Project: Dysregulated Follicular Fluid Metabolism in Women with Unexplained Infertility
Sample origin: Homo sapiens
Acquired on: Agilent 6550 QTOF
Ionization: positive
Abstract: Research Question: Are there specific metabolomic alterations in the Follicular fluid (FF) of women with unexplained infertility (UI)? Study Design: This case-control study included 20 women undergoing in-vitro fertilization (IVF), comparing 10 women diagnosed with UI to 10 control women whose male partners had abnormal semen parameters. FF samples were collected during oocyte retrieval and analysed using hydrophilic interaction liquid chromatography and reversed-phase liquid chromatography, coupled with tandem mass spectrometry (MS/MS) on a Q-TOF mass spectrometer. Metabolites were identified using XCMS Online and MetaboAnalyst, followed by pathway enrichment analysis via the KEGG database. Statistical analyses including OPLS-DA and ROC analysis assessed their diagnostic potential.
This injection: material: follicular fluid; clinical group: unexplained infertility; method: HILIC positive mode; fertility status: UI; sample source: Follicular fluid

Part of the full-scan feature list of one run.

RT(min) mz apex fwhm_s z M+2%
8.85 242.0976 2.3e4 22 - -
8.94 220.1154 1.5e4 26 1 -
9.00 318.1268 6.6e4 23 1 3
9.52 188.0901 1.3e4 35 - -
9.52 246.1315 1.0e4 35 1 -
9.58 309.1430 9.5e3 61 1 -
9.65 250.9855 3.2e4 49 - -
9.81 130.0486 4.2e4 288 1 -
9.87 620.2949 1.1e4 12 - -
9.95 455.1147 2.3e4 68 1 10
10.29 159.0459 2.7e5 42 1 3
10.29 177.0561 7.2e4 42 1 4
10.29 135.0091 7.1e4 42 1 3
10.29 137.0247 4.1e4 46 1 3
10.29 191.0714 2.5e4 68 1 -
10.29 116.9987 2.1e4 42 1 -
10.29 149.0244 2.1e4 55 1 -
10.29 164.9280 1.6e4 216 - -
10.29 217.0871 1.4e4 42 - -
10.29 131.0144 1.3e4 42 1 -
10.29 361.0914 1.2e4 54 1 11
10.29 161.0604 1.0e4 54 - -
10.79 173.0903 7.0e4 17 1 -
10.79 275.0956 4.8e4 490 - -
10.79 204.0666 4.3e4 124 1 -
10.79 218.0831 1.0e4 762 - -
10.79 346.1399 9.2e3 55 - -
10.95 259.0902 2.3e4 18 1 -
10.95 127.0486 1.6e4 18 - -
11.01 369.2132 1.1e4 388 - -
11.53 290.1570 1.2e4 27 - -
11.73 160.0577 2.0e4 49 - -
11.83 280.1268 1.9e4 18 - -
11.89 258.1425 1.9e4 22 1 -
12.04 255.0987 1.7e4 22 - -
12.12 210.0743 1.2e4 26 - -
12.12 121.0380 9.9e3 40 - -
12.18 139.0487 8.2e4 35 1 -
12.18 218.0997 1.7e4 35 1 -
12.18 309.1433 9.5e3 139 - -
